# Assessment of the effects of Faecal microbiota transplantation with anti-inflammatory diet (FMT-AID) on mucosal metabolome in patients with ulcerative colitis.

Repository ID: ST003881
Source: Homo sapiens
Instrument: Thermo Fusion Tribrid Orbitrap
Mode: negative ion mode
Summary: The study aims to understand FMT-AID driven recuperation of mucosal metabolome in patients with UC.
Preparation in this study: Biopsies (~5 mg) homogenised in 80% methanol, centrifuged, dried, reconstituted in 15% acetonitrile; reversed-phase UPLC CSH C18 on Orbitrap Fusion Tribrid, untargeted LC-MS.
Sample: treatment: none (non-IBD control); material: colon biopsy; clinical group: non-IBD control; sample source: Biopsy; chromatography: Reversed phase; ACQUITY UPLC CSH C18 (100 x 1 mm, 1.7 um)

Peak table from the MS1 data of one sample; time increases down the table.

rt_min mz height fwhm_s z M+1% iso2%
1.26 243.755 1.3e4 27 - - -
1.26 318.997 1.2e4 23 - - -
1.26 150.887 8.5e3 14 - - -
1.26 130.944 6.6e3 12 - - -
1.26 171.103 6.6e3 14 - - -
1.29 208.954 6.7e4 32 - - -
1.29 157.863 3.8e4 46 - - -
1.29 89.032 2.4e4 12 - - -
1.29 297.919 2.4e4 37 - - -
1.29 366.058 2.2e4 14 - - -
1.29 211.894 2.0e4 34 - - -
1.29 210.951 2.0e4 28 - - -
1.29 428.058 1.4e4 18 - - -
1.29 239.760 1.2e4 18 - - -
1.29 200.923 9.5e3 36 - - -
1.29 171.896 8.8e3 11 - - -
1.29 310.103 8.5e3 9 - - -
1.32 89.026 6.0e4 14 - - -
1.32 148.980 5.4e4 30 - - -
1.32 89.015 5.2e4 12 - - -
1.32 275.890 3.0e4 34 - - -
1.32 197.777 2.3e4 57 - - -
1.32 195.780 1.7e4 57 - - -
1.32 199.811 1.5e4 35 - - -
1.32 178.994 1.2e4 25 - - -
1.32 277.887 1.0e4 23 - - -
1.32 199.773 9.2e3 32 - - -
1.32 274.878 8.7e3 30 - - -
1.32 252.980 7.9e3 9 - - -
1.35 96.971 2.1e4 16 - - -
1.38 274.887 2.6e4 39 - - -
1.38 161.914 1.5e4 25 - - -
1.38 252.964 1.1e4 20 - - -
1.38 293.856 9.7e3 9 - - -
1.41 314.896 3.5e4 18 - - -
1.41 216.899 3.5e4 35 - - -
1.41 336.888 2.5e4 14 - - -
1.41 214.884 1.8e4 28 - - -
1.41 316.707 1.8e4 18 - - -
1.41 278.899 1.3e4 25 - - -
1.41 318.705 1.2e4 14 - - -
1.41 341.793 1.1e4 12 - - -
1.41 314.710 9.4e3 12 - - -
1.41 270.867 9.2e3 9 - - -
1.44 421.006 4.9e4 21 - - -
1.44 231.863 3.1e4 23 - - -
1.44 283.835 1.4e4 25 - - -
1.44 336.878 1.3e4 20 - - -
1.44 276.884 8.3e3 23 - - -
1.44 208.917 6.4e3 11 - - -
1.47 216.919 6.7e4 32 - - -
1.47 241.892 2.7e4 20 - - -
1.47 96.971 2.6e4 12 - - -
1.47 613.141 2.3e4 23 - - -
1.47 181.947 2.1e4 28 - - -
1.47 226.928 2.0e4 21 - - -
1.47 96.981 1.3e4 14 - - -
1.47 278.890 1.2e4 23 - - -
1.47 296.979 1.0e4 21 - - -
1.47 337.890 1.0e4 11 - - -
1.47 172.986 9.5e3 14 - - -
1.47 290.037 9.5e3 14 - - -
1.47 82.954 7.8e3 23 - - -
1.47 96.949 7.1e3 16 - - -
1.50 208.983 9.7e4 25 - - -
1.50 164.957 7.7e4 21 - - -
1.50 270.954 2.2e4 21 - - -
1.50 466.015 1.1e4 11 - - -
1.50 281.846 9.7e3 18 - - -
1.50 214.893 9.2e3 7 - - -
1.50 166.018 8.8e3 27 - - -
1.50 316.854 7.7e3 11 - - -
1.50 222.916 7.7e3 14 - - -
1.53 218.982 6.1e4 14 - - -
1.53 201.038 5.7e4 9 - - -
1.53 223.918 5.5e4 28 - - -
1.53 444.033 5.4e4 14 - - -
1.53 233.947 5.0e4 12 - - -
1.53 208.974 4.4e4 12 - - -
1.53 231.968 3.2e4 9 - - -
1.53 239.913 2.5e4 21 - - -
1.53 91.013 2.2e4 16 - - -
1.53 225.915 2.0e4 34 - - -
1.53 114.020 1.5e4 254 - - -
1.53 180.921 1.0e4 21 - - -
1.53 174.002 1.0e4 14 - - -
1.53 273.901 8.5e3 11 - - -
1.53 272.008 8.4e3 28 - - -
1.53 273.966 8.1e3 16 - - -
1.53 178.920 7.5e3 9 - - -
1.56 89.015 2.5e4 7 - - -
1.56 202.036 2.0e4 20 - - -
1.56 306.077 1.7e4 20 - - -
1.56 232.000 1.4e4 16 - - -
1.56 146.966 1.4e4 16 - - -
1.56 286.971 1.3e4 37 - - -
1.56 261.073 1.0e4 9 - - -
1.56 380.004 9.7e3 21 - - -
1.56 276.941 9.4e3 18 - - -
1.56 337.078 7.5e3 7 - - -
1.59 166.975 3.0e4 66 - - -
1.59 127.870 2.9e4 66 - - -
1.59 224.827 2.6e4 44 - - -
1.59 279.767 1.5e4 35 - - -
1.59 307.947 1.2e4 96 - - -
1.59 327.010 8.1e3 11 - - -
1.59 159.894 7.3e3 7 - - -
1.59 169.087 7.1e3 9 - - -
1.61 199.001 4.4e4 55 - - -
1.61 444.024 1.9e4 21 - - -
1.61 347.053 1.5e4 21 - - -
1.61 121.944 1.0e4 43 - - -
1.61 445.982 8.4e3 7 - - -
1.61 226.824 7.4e3 20 - - -
1.64 272.000 3.1e4 76 - - -
1.64 119.947 2.9e4 55 - - -
1.64 222.830 2.3e4 41 - - -
1.64 188.908 1.4e4 32 - - -
1.64 170.871 1.2e4 35 - - -
1.64 148.962 9.6e3 9 - - -
1.64 217.083 9.5e3 11 - - -
1.64 156.030 9.4e3 27 - - -
1.64 146.923 7.1e3 9 - - -
1.64 232.859 6.6e3 7 - - -
1.67 404.015 3.6e4 21 - - -
1.67 275.018 2.6e4 83 - - -
1.67 229.874 2.4e4 37 - - -
1.67 199.900 1.7e4 32 - - -
1.70 227.894 4.2e4 32 - - -
1.70 197.813 3.2e4 55 - - -
1.70 195.816 2.6e4 55 - - -
1.70 216.889 1.9e4 39 - - -
1.70 224.980 1.6e4 7 - - -
1.70 264.989 1.5e4 11 - - -
1.70 406.012 1.2e4 18 - - -
1.70 467.716 1.2e4 21 - - -
1.70 382.985 1.1e4 27 - - -
1.70 140.930 1.0e4 12 - - -
1.70 223.902 7.5e3 20 - - -
1.70 211.098 7.3e3 11 - - -
1.70 159.011 6.5e3 11 - - -
1.73 441.681 6.4e4 20 - - -
1.73 439.684 5.8e4 21 - - -
1.73 443.679 4.6e4 20 - - -
1.73 135.902 3.0e4 53 - - -
1.73 437.688 2.9e4 20 - - -
1.73 197.839 1.8e4 12 - - -
1.73 420.996 1.6e4 37 - - -
1.73 231.854 1.6e4 32 - - -
1.73 222.886 1.6e4 25 - - -
1.73 137.899 1.2e4 51 - - -
1.73 224.883 1.2e4 18 - - -
1.73 318.704 1.0e4 11 - - -
1.73 128.881 9.9e3 23 - - -
1.73 260.768 9.2e3 12 - - -
1.73 402.011 9.0e3 39 - - -
1.73 231.871 8.7e3 30 - - -
1.73 199.836 8.6e3 25 - - -
1.73 132.967 7.9e3 18 - - -
1.73 471.710 7.7e3 16 - - -
1.76 196.811 7.4e4 59 1 11 -
1.76 217.866 7.2e4 32 - - -
1.76 166.924 5.1e4 32 - - -
1.76 104.954 4.7e4 35 - - -
1.76 162.842 2.2e4 20 - - -
1.76 164.839 2.1e4 14 - - -
1.76 96.922 1.8e4 23 - - -
1.76 152.884 1.5e4 20 - - -
1.76 316.707 1.4e4 11 - - -
1.76 181.917 1.1e4 37 - - -
1.76 212.970 1.0e4 14 - - -
1.76 314.710 9.4e3 9 - - -
1.76 172.871 9.1e3 16 - - -
1.76 180.860 8.8e3 14 - - -
1.76 295.736 8.5e3 14 - - -
1.76 184.062 7.1e3 18 - - -
1.76 136.932 7.0e3 18 - - -
1.79 156.896 6.9e4 18 - - -
1.79 197.803 3.1e4 27 - - -
1.79 174.887 3.0e4 34 - - -
1.79 248.979 2.8e4 18 - - -
1.79 173.538 2.6e4 16 - - -
1.79 187.874 2.5e4 30 - - -
1.79 156.916 2.2e4 30 - - -
1.79 445.676 1.8e4 18 - - -
1.79 150.887 1.6e4 23 - - -
1.79 136.028 1.3e4 14 - - -
1.79 315.885 1.3e4 18 - - -
1.79 144.870 1.2e4 14 - - -
1.79 176.884 1.2e4 25 - - -
1.79 158.893 1.2e4 21 - - -
1.79 146.867 1.0e4 12 - - -
1.79 195.818 1.0e4 18 - - -
1.79 254.981 1.0e4 23 - - -
1.79 166.835 1.0e4 12 - - -
1.79 250.976 9.9e3 14 - - -
1.79 297.733 9.6e3 18 - - -
1.79 170.944 8.2e3 20 - - -
1.79 223.822 8.2e3 18 - - -
1.79 176.901 8.0e3 23 - - -
1.79 159.103 6.5e3 20 - - -
1.82 154.919 6.7e4 30 - - -
1.82 279.908 5.4e4 18 - - -
1.82 173.005 3.0e4 12 - - -
1.82 380.988 2.6e4 32 - - -
1.82 288.923 2.4e4 12 - - -
1.82 286.925 2.3e4 12 - - -
1.82 250.949 1.6e4 11 - - -
1.82 189.871 1.5e4 30 - - -
1.82 221.825 1.4e4 27 - - -
1.82 281.905 1.4e4 21 - - -
1.82 469.713 1.3e4 21 - - -
1.82 241.793 1.2e4 32 - - -
1.82 192.990 1.1e4 14 - - -
1.82 172.868 9.9e3 23 - - -
1.82 156.015 8.3e3 12 - - -
1.82 201.871 8.3e3 20 - - -
1.82 153.019 6.4e3 18 - - -
1.85 128.038 1.3e4 9 - - -
1.85 199.874 1.3e4 25 - - -
1.85 165.844 1.1e4 34 - - -
1.85 317.882 7.2e3 11 - - -
1.88 164.012 4.0e4 12 - - -
1.88 310.969 9.3e3 25 - - -
1.88 238.871 9.1e3 25 - - -
1.88 264.074 9.0e3 7 - - -
1.88 249.962 7.7e3 7 - - -
1.88 161.842 7.5e3 18 - - -
1.91 187.991 3.4e4 12 - - -
1.91 226.012 2.2e4 16 - - -
1.91 128.038 1.5e4 11 - - -
1.91 166.009 1.5e4 9 - - -
1.91 262.929 1.2e4 14 - - -
1.91 145.014 1.2e4 87 - - -
1.91 128.019 1.1e4 9 - - -
1.91 227.961 1.1e4 30 - - -
1.91 195.805 1.1e4 16 - - -
1.91 404.999 9.0e3 18 - - -
1.91 243.791 7.9e3 21 - - -
1.91 274.972 6.4e3 20 - - -
1.94 289.937 7.5e4 37 - - -
1.94 324.032 7.0e4 67 - - -
1.94 161.850 3.8e4 32 - - -
1.94 163.847 3.7e4 30 - - -
1.94 111.009 3.1e4 30 - - -
1.94 203.844 3.0e4 34 - - -
1.94 179.842 2.5e4 30 - - -
1.94 247.985 2.5e4 16 - - -
1.94 232.915 2.1e4 37 - - -
1.94 277.770 1.5e4 35 - - -
1.94 211.831 1.5e4 28 - - -
1.94 219.863 1.3e4 30 - - -
1.94 252.900 1.1e4 11 - - -
1.94 254.897 1.1e4 7 - - -
1.94 181.837 1.0e4 30 - - -
1.94 236.878 1.0e4 131 - - -
1.94 197.840 9.2e3 12 - - -
1.94 300.903 8.0e3 12 - - -
1.97 288.877 7.6e4 12 - - -
1.97 290.874 7.4e4 12 - - -
1.97 221.852 7.0e4 11 1 25 92
1.97 196.023 6.3e4 18 - - -
1.97 160.061 4.4e4 16 - - -
1.97 91.014 2.9e4 12 - - -
1.97 177.845 2.8e4 32 - - -
1.97 292.871 2.6e4 12 - - -
1.97 225.846 2.2e4 11 - - -
1.97 257.993 1.9e4 18 - - -
1.97 310.102 1.9e4 16 - - -
1.97 220.814 1.3e4 7 - - -
1.97 272.958 1.3e4 20 - - -
1.97 193.024 9.4e3 18 - - -
1.97 128.052 9.1e3 11 - - -
1.97 234.912 8.4e3 27 - - -
1.97 208.985 7.2e3 14 - - -
2.00 227.905 3.7e4 14 - - -
2.00 174.978 2.8e4 14 - - -
2.00 229.902 2.2e4 20 - - -
2.00 220.855 1.7e4 7 - - -
2.00 271.057 1.3e4 27 - - -
2.00 185.875 1.1e4 9 - - -
2.00 277.877 9.8e3 30 - - -
2.00 395.132 6.7e3 7 - - -
2.03 219.845 6.4e4 14 - - -
2.03 265.851 5.3e4 32 - - -
2.03 279.858 4.7e4 11 - - -
2.03 256.822 4.2e4 12 - - -
2.03 277.861 3.9e4 12 - - -
2.03 221.843 3.8e4 18 - - -
2.03 267.848 3.7e4 20 - - -
2.03 258.819 3.6e4 12 - - -
2.03 253.827 3.4e4 12 - - -
2.03 154.975 3.0e4 225 - - -
2.03 277.842 2.8e4 11 - - -
2.03 275.845 2.7e4 9 - - -
2.03 275.880 2.6e4 37 - - -
2.03 261.813 2.4e4 12 - - -
2.03 339.853 1.7e4 9 - - -
2.03 281.855 1.5e4 9 - - -
2.03 408.068 1.4e4 25 - - -
2.03 341.850 1.4e4 12 - - -
2.03 243.881 1.4e4 9 - - -
2.03 403.904 1.3e4 9 - - -
2.03 260.816 1.2e4 14 - - -
2.03 203.019 1.1e4 20 - - -
2.03 176.975 8.5e3 11 - - -
2.03 279.840 8.4e3 7 - - -
2.03 348.888 6.5e3 7 - - -
2.06 315.834 3.9e4 12 - - -
2.06 317.831 2.5e4 12 - - -
2.06 364.082 2.4e4 16 - - -
2.06 172.962 2.0e4 14 - - -
2.06 163.897 1.7e4 14 - - -
2.06 259.007 1.1e4 32 - - -
2.06 367.927 8.7e3 9 - - -
2.06 325.862 8.3e3 23 - - -
2.06 187.889 7.8e3 43 - - -
2.09 216.985 3.6e4 16 - - -
2.09 136.892 3.2e4 14 - - -
2.09 132.868 1.4e4 14 - - -
2.09 170.833 1.3e4 9 - - -
2.09 335.857 1.3e4 7 - - -
2.09 135.895 1.3e4 16 - - -
2.09 119.907 9.9e3 12 - - -
2.09 80.917 7.9e3 21 - - -
2.09 386.034 7.3e3 20 - - -
2.09 85.029 6.5e3 37 - - -
2.12 184.986 4.0e4 165 - - -
2.12 107.016 1.9e4 160 - - -
2.12 235.919 1.1e4 11 - - -
2.12 208.932 8.5e3 110 - - -
2.12 123.946 7.6e3 94 - - -
2.12 139.040 7.3e3 30 - - -
2.12 221.082 7.2e3 73 - - -
2.12 78.919 7.2e3 18 - - -
2.15 164.957 4.2e4 115 - - -
2.15 91.013 3.3e4 18 - - -
2.15 233.947 1.8e4 23 - - -
2.15 89.034 1.7e4 35 - - -
2.15 221.078 1.3e4 20 - - -
2.15 232.945 1.1e4 57 - - -
2.15 152.002 9.6e3 20 - - -
2.15 236.978 9.1e3 11 - - -
2.15 214.996 8.4e3 14 - - -
2.15 246.977 6.7e3 7 - - -
2.18 182.991 9.4e4 21 - - -
2.18 71.014 7.7e4 25 - - -
2.18 73.029 6.8e4 20 - - -
2.18 244.962 2.8e4 23 - - -
2.18 236.969 2.8e4 16 - - -
2.18 206.989 2.6e4 16 - - -
2.18 261.942 2.4e4 18 - - -
2.18 250.979 1.4e4 20 - - -
2.18 201.997 1.3e4 12 - - -
2.18 212.981 1.1e4 21 - - -
2.18 255.012 1.1e4 9 - - -
2.18 283.903 1.1e4 121 - - -
2.18 312.949 9.4e3 18 - - -
2.18 411.012 8.9e3 34 - - -
2.18 208.054 8.1e3 53 - - -
2.18 214.929 7.9e3 7 - - -
2.18 173.118 7.8e3 41 - - -
2.18 245.947 7.1e3 23 - - -
2.18 468.045 6.6e3 21 - - -
2.18 322.989 5.8e3 11 - - -
2.21 185.007 6.2e4 18 - - -
2.21 361.089 3.2e4 25 - - -
2.21 200.972 3.1e4 14 - - -
2.21 234.953 1.8e4 21 - - -
2.21 216.945 1.6e4 16 - - -
2.21 199.981 1.4e4 23 - - -
2.21 175.061 1.3e4 34 - - -
2.21 268.959 1.2e4 12 - - -
2.21 231.015 1.1e4 12 - - -
2.21 480.067 9.5e3 32 - - -
2.21 158.941 7.5e3 37 - - -
2.21 448.086 6.9e3 18 - - -
2.21 258.951 6.8e3 7 - - -
2.21 234.963 6.8e3 9 - - -
2.24 188.056 4.4e4 18 - - -
2.24 90.994 3.7e4 18 - - -
2.24 359.073 3.6e4 34 - - -
2.24 247.094 3.3e4 16 - - -
2.24 414.043 1.8e4 21 - - -
2.24 98.949 9.0e3 34 - - -
2.24 277.937 8.7e3 18 - - -
2.24 117.022 7.5e3 9 - - -
2.24 376.086 7.4e3 18 - - -
2.24 202.036 7.2e3 12 - - -
2.24 248.910 6.6e3 7 - - -
2.27 214.022 6.7e4 14 - - -
2.27 219.014 4.8e4 12 - - -
2.27 91.013 2.8e4 18 - - -
2.27 250.952 2.2e4 12 - - -
2.27 146.923 2.0e4 32 - - -
2.27 161.009 2.0e4 27 - - -
2.27 152.023 1.8e4 16 - - -
2.27 270.976 1.7e4 12 - - -
2.27 305.932 1.3e4 20 - - -
2.27 124.991 1.3e4 99 - - -
